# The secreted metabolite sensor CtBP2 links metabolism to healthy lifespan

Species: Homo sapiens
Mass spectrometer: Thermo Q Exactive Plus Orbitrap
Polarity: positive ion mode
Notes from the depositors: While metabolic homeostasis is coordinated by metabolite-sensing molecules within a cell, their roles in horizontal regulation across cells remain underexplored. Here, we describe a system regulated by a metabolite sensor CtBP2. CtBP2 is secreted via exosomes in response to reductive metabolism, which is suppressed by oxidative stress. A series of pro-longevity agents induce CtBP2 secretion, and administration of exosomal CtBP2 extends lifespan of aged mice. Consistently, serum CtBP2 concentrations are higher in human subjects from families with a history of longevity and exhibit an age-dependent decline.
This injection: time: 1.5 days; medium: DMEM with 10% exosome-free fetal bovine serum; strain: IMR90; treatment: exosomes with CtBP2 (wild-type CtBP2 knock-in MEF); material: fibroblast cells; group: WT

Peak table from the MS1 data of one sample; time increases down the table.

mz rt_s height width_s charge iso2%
268.562 668 2.1e4 6 2 -
113.060 668 1.2e4 4 - -
132.958 669 2.4e4 7 - -
170.980 669 1.8e4 12 - -
251.123 669 3.9e4 5 1 -
221.577 669 3.1e4 5 2 -
87.080 672 3.7e4 42 - -
399.779 672 3.7e4 5 3 -
599.165 672 1.8e4 6 2 -
410.122 672 1.6e4 6 1 -
460.676 673 9.4e4 6 1 -
461.178 674 3.6e4 6 1 -
141.091 674 1.5e4 13 - -
167.013 675 3.6e4 160 - -
113.060 675 1.4e4 7 - -
118.086 676 1.3e5 6 - -
252.107 676 3.9e4 5 1 -
467.684 676 1.6e4 6 2 -
101.060 676 1.4e4 54 - -
148.043 677 6.4e4 5 1 5
475.682 680 2.5e4 5 2 -
168.979 681 7.1e4 20 1 25
481.700 681 4.4e4 6 2 -
132.958 681 3.3e4 7 - -
482.690 681 2.3e4 6 2 -
132.958 682 2.5e4 3 - -
65.060 685 1.2e5 29 - -
488.708 685 2.4e4 7 2 -
118.086 685 1.2e5 10 - -
193.049 685 1.8e4 6 2 -
410.122 685 1.3e4 6 - -
385.090 686 1.8e4 6 1 -
132.958 686 3.1e4 5 - -
533.706 687 6.7e4 6 1 -
113.060 687 1.3e4 10 - -
496.195 687 1.3e4 7 2 -
174.076 687 1.2e4 6 - -
238.038 689 5.8e4 11 - -
534.207 689 2.8e4 6 - -
496.687 689 2.5e4 6 2 -
540.714 689 2.1e4 5 2 -
400.145 690 8.7e4 5 1 -
69.113 690 4.9e4 67 - -
141.091 690 1.5e4 9 - -
548.711 693 2.3e4 6 2 -
554.729 693 2.2e4 6 2 -
118.086 693 1.2e5 4 - -
132.958 694 3.3e4 7 - -
170.980 694 2.1e4 6 - -
152.969 694 1.5e4 5 - -
555.719 695 1.7e4 6 2 -
561.737 695 3.1e4 6 2 -
562.216 695 1.7e4 8 2 -
170.980 696 2.1e4 3 - -
541.703 698 1.6e4 8 2 -
118.086 698 1.2e5 5 - -
424.102 698 1.0e5 7 1 6
141.091 698 1.6e4 5 1 -
113.060 698 1.3e4 11 - -
169.086 698 1.3e4 21 - -
87.080 699 3.8e4 12 - -
489.679 700 3.6e4 6 2 -
132.958 700 2.8e4 6 - -
170.980 700 1.4e4 3 - -
569.716 701 3.2e4 6 2 -
659.984 704 1.1e5 3 1 8
562.726 704 1.5e4 5 2 -
164.984 704 1.1e5 2 1 10
182.995 704 4.2e4 2 - -
132.958 704 4.1e4 3 - -
196.974 704 3.6e4 2 - -
184.995 704 3.2e4 4 - -
180.979 704 2.9e4 6 - -
191.972 704 2.4e4 4 - -
152.969 704 2.4e4 3 - -
148.973 704 2.1e4 2 - -
182.958 704 1.9e4 6 - -
178.963 704 1.8e4 4 - -
205.988 704 1.5e4 4 - -
172.975 704 1.4e4 4 - -
186.991 704 1.3e4 2 - -
163.977 704 1.3e4 16 - -
87.080 705 3.5e4 5 - -
309.129 705 2.9e4 6 1 -
118.086 706 1.2e5 6 - -
116.070 707 2.4e4 2 - -
308.077 707 1.3e4 5 - -
132.102 707 1.3e4 8 - -
132.958 707 3.2e4 2 - -
152.969 707 1.4e4 6 - -
569.734 708 1.4e4 5 2 -
113.060 708 1.3e4 7 - -
164.037 709 3.1e4 13 - -
87.080 710 3.7e4 25 - -
469.105 710 3.9e4 7 1 9
562.708 711 1.5e4 7 2 -
168.979 712 9.9e4 6 - -
132.958 712 3.6e4 5 - -
622.729 712 1.4e4 6 2 -
118.942 712 1.2e4 3 - -
205.143 713 1.6e4 145 - -
310.113 714 5.3e4 6 1 -
99.044 714 1.2e4 111 - -
455.090 715 1.5e4 10 - -
118.086 715 1.2e5 5 - -
132.958 717 3.1e4 7 - -
118.086 718 1.2e5 9 - -
69.113 718 5.0e4 3 - -
157.086 720 1.5e4 350 - -
382.098 723 2.3e4 9 1 -
499.116 723 2.3e4 8 1 12
113.060 723 1.3e4 10 - -
132.958 723 3.4e4 5 - -
532.187 724 1.2e5 6 1 5
132.958 727 6.0e4 4 - -
152.969 727 2.2e4 12 - -
104.963 727 1.7e4 32 - -
90.948 727 1.7e4 22 - -
106.964 727 1.2e4 11 - -
170.980 727 2.1e4 9 - -
118.086 728 1.2e5 6 - -
69.113 728 5.1e4 41 - -
192.050 728 1.3e4 10 - -
141.091 729 1.5e4 8 - -
101.060 729 1.5e4 298 - -
515.111 729 1.3e4 9 - -
113.060 731 1.3e4 9 - -
132.958 731 3.6e4 5 - -
659.985 732 1.4e5 2 1 7
76.039 732 1.8e4 2 - -
137.029 732 1.4e4 4 1 -
282.118 732 1.2e4 8 - -
141.091 734 1.4e4 4 1 -
113.060 735 1.2e4 2 - -
132.958 735 3.1e4 4 - -
69.112 736 1.3e4 38 - -
87.080 737 3.8e4 32 - -
113.060 737 1.3e4 4 - -
69.113 738 4.9e4 9 - -
141.091 738 1.5e4 6 - -
200.037 740 1.3e5 6 1 5
194.043 741 1.4e4 6 - -
132.958 742 4.0e4 6 - -
136.953 742 2.6e4 6 - -
164.948 742 1.5e4 3 - -
118.942 742 1.2e4 10 - -
170.980 742 2.4e4 13 - -
178.963 742 1.2e4 7 - -
163.977 742 1.2e4 86 - -
432.166 743 1.9e4 6 2 -
118.086 743 1.3e5 17 - -
148.042 743 6.3e4 5 - -
409.070 743 3.6e4 4 1 9
232.004 743 2.3e4 7 - -
195.047 743 2.1e4 6 - -
425.044 743 1.7e4 6 1 16
216.030 743 1.5e4 8 - -
181.987 745 5.5e4 316 - -
170.980 746 2.1e4 3 - -
113.060 746 1.4e4 6 - -
122.096 747 1.8e4 485 - -
132.958 748 4.4e4 6 - -
168.979 750 9.0e4 14 1 -
152.969 750 2.1e4 16 - -
113.060 750 1.3e4 5 - -
84.960 754 6.5e4 12 - -
166.986 754 2.6e4 3 - -
138.991 754 1.4e4 3 - -
153.007 754 1.3e4 4 - -
102.970 754 1.3e4 3 - -
120.981 754 1.2e4 3 - -
74.096 756 5.7e4 250 - -
168.979 757 8.0e4 13 1 31
532.154 757 5.2e4 7 2 -
152.969 757 1.9e4 19 - -
355.105 757 1.5e4 6 3 -
424.168 758 3.0e4 7 2 -
516.186 758 2.9e4 7 2 -
528.192 758 2.1e4 6 - -
514.711 758 1.7e4 7 - -
482.197 758 2.2e4 7 - -
513.708 759 1.1e5 7 2 -
132.958 760 3.7e4 9 - -
141.091 761 1.4e4 6 - -
113.060 761 1.3e4 13 - -
73.065 764 5.1e4 328 - -
276.126 766 1.5e4 7 1 -
272.131 768 2.4e4 8 1 -
380.111 768 2.0e4 7 1 -
162.969 768 1.8e4 9 - -
141.091 768 1.6e4 5 - -
113.060 768 1.2e4 4 - -
74.096 769 5.5e4 20 - -
69.113 769 5.1e4 30 - -
169.086 769 1.2e4 5 - -
132.958 769 3.9e4 6 - -
122.974 769 2.3e4 8 - -
106.964 769 1.4e4 9 - -
141.091 770 1.4e4 2 - -
168.979 771 1.0e5 9 1 26
132.958 771 3.4e4 5 - -
164.948 771 1.6e4 27 - -
196.003 771 1.3e4 8 - -
118.086 772 1.2e5 3 - -
113.060 772 1.2e4 4 - -
290.142 773 4.3e4 7 1 -
141.091 773 1.6e4 8 - -
118.086 773 1.2e5 4 - -
169.086 773 1.2e4 4 - -
65.060 774 1.3e5 100 - -
308.064 776 1.3e4 7 - -
586.221 777 6.2e4 7 2 -
194.048 778 1.2e5 6 1 4
594.734 779 1.3e4 6 2 -
132.958 779 2.8e4 6 - -
587.224 779 1.3e4 7 - -
118.086 780 1.2e5 4 - -
201.112 783 1.8e4 183 - -
176.037 783 1.4e5 9 1 5
152.969 784 1.3e4 14 - -
118.086 784 1.2e5 3 - -
170.980 784 1.8e4 9 - -
470.143 786 3.2e4 7 1 5
218.138 786 1.9e4 345 - -
69.113 786 5.3e4 10 - -
141.091 787 1.5e4 4 1 -
113.060 788 1.4e4 11 - -
168.979 789 5.5e4 4 - -
132.958 792 4.4e4 5 - -
152.969 793 1.5e4 6 - -
118.086 794 1.2e5 6 - -
331.204 796 1.5e4 7 - -
141.091 797 1.5e4 12 - -
152.969 797 1.4e4 5 - -
132.958 798 3.9e4 4 - -
113.060 798 1.5e4 9 - -
118.086 800 1.2e5 6 - -
74.096 800 5.5e4 32 - -
168.979 801 7.5e4 11 - -
113.060 801 1.2e4 3 - -
118.942 801 1.2e4 11 - -
170.980 802 2.3e4 35 - -
152.969 802 1.3e4 4 - -
132.958 804 3.2e4 7 - -
152.969 804 1.7e4 14 - -
99.044 805 1.3e4 54 - -
284.079 805 4.4e4 20 - -
141.091 807 1.6e4 8 - -
113.060 807 1.2e4 6 - -
118.086 810 1.2e5 12 - -
69.113 810 5.4e4 20 - -
169.086 810 1.3e4 4 - -
222.170 810 1.2e4 350 - -
132.958 810 3.6e4 6 - -
659.984 813 1.3e5 3 1 9
141.091 814 1.7e4 9 - -
69.113 815 5.2e4 5 - -
113.060 817 1.5e4 7 - -
169.086 817 1.2e4 4 - -
65.060 818 1.3e5 12 - -
118.086 819 1.2e5 2 - -
69.113 819 5.2e4 7 - -
118.086 820 1.2e5 2 - -
132.958 820 2.4e4 4 - -
113.060 820 1.3e4 5 - -
141.091 821 1.6e4 8 - -
168.979 822 7.6e4 21 - -
69.113 824 5.3e4 9 - -
132.958 824 3.5e4 6 - -
118.086 825 1.2e5 8 - -
65.060 825 1.1e5 2 - -
391.283 826 2.6e4 359 - -
69.112 827 1.4e4 15 - -
113.060 827 1.3e4 7 - -
132.958 829 4.5e4 4 - -
118.086 830 1.2e5 4 - -
118.086 834 1.2e5 4 - -
141.091 834 1.6e4 10 - -
168.979 834 9.3e4 8 1 27
164.984 834 5.8e4 5 1 10
182.995 834 2.6e4 8 - -
184.995 834 2.2e4 5 - -
148.973 834 1.5e4 11 - -
167.013 835 3.7e4 128 - -
69.113 835 5.2e4 8 - -
113.060 835 1.3e4 7 - -
132.958 837 3.7e4 5 - -
152.969 837 1.8e4 7 - -
65.060 838 1.3e5 46 - -
118.086 838 1.2e5 4 - -
113.060 840 1.2e4 3 - -
74.096 841 5.4e4 33 - -
169.086 841 1.4e4 6 - -
141.091 842 1.6e4 6 - -
660.988 843 1.6e4 2 - -
132.958 844 2.6e4 3 - -
141.091 845 1.5e4 3 - -
118.086 845 1.2e5 6 - -
69.113 845 5.4e4 10 - -
99.044 846 1.3e4 38 - -
141.091 846 1.5e4 6 - -
113.060 846 1.3e4 5 - -
168.979 848 6.4e4 24 - -
132.958 848 2.2e4 7 - -
92.016 850 1.3e4 2 - -
92.016 852 2.8e4 3 - -
249.155 853 1.7e4 8 1 -
118.086 854 1.3e5 9 - -
219.047 854 7.7e4 6 1 8
111.026 854 2.1e4 4 - -
731.048 854 1.8e4 8 1 -
141.091 854 1.4e4 3 - -
328.066 854 1.3e4 6 - -
92.016 854 3.7e4 5 - -
489.997 855 1.7e4 8 - -
380.977 855 1.4e4 9 - -
118.086 856 1.3e5 4 - -
141.091 856 1.2e4 2 - -
141.091 859 1.4e4 3 - -
170.980 860 1.4e4 4 - -
141.091 861 1.5e4 15 - -
113.060 861 1.3e4 8 - -
69.113 863 4.7e4 2 - -
69.113 864 5.0e4 15 - -
88.112 865 3.5e4 173 - -
126.022 865 2.2e4 95 - -
168.979 865 5.9e4 8 - -
132.958 865 3.7e4 9 - -
136.953 865 2.4e4 4 - -
170.980 865 2.0e4 13 - -
122.974 865 1.6e4 6 - -
87.080 867 3.8e4 122 - -
69.113 870 5.4e4 8 - -
118.086 870 1.3e5 10 - -
69.112 870 1.4e4 8 - -
74.096 871 4.8e4 3 - -
168.979 872 6.8e4 6 1 -
141.091 875 1.4e4 5 - -
65.060 875 1.1e5 6 - -
132.958 876 3.0e4 10 - -
166.986 877 1.2e4 145 - -
169.086 878 1.2e4 13 - -
118.086 879 1.2e5 3 - -
168.979 879 7.4e4 15 1 34
164.984 879 5.5e4 34 - -
152.969 879 1.8e4 8 - -
74.096 880 5.4e4 9 - -
69.113 880 5.3e4 8 - -
141.091 880 1.6e4 4 - -
113.060 881 1.3e4 8 - -
132.958 882 3.0e4 5 - -
191.972 885 1.6e4 59 - -
118.086 885 1.3e5 10 - -
152.969 888 1.4e4 4 - -
169.086 889 1.3e4 7 - -
99.044 889 1.2e4 25 - -
168.979 892 6.5e4 3 - -
132.958 892 2.9e4 3 - -
141.091 894 1.6e4 13 - -
65.060 896 1.3e5 15 - -
132.958 896 2.8e4 5 - -
152.969 897 1.4e4 9 - -
644.010 898 1.5e4 118 - -
113.060 898 1.2e4 2 - -
69.112 898 1.5e4 18 - -
425.044 898 1.3e4 9 1 -
118.086 899 1.2e5 9 - -
69.113 899 5.4e4 24 - -
132.958 900 3.2e4 9 - -
215.128 900 2.3e4 351 - -
69.112 900 1.4e4 6 - -
74.096 901 5.4e4 27 - -
168.979 901 6.7e4 5 - -
118.086 902 1.2e5 4 - -
152.969 903 1.3e4 4 - -
113.060 904 1.3e4 4 - -
118.086 904 1.2e5 2 - -
168.979 905 6.2e4 3 - -
141.091 906 1.5e4 3 1 -
113.060 906 1.4e4 4 - -
69.112 908 1.3e4 2 - -
65.060 908 1.3e5 14 - -
169.086 908 1.2e4 4 - -
168.979 909 5.6e4 3 - -
118.086 910 1.2e5 2 - -
118.086 911 1.2e5 4 - -
113.060 911 1.2e4 6 - -
170.980 912 2.0e4 15 - -
74.096 912 5.8e4 12 - -
69.113 912 5.3e4 11 - -
152.969 912 1.2e4 5 - -
132.958 913 2.3e4 6 - -
69.112 913 1.4e4 7 - -
141.091 914 1.7e4 10 - -
623.032 915 1.3e5 346 - -
69.113 915 5.3e4 5 - -
169.086 915 1.2e4 8 - -
132.958 916 2.9e4 5 - -
113.060 919 1.4e4 4 - -
99.044 919 1.2e4 16 - -
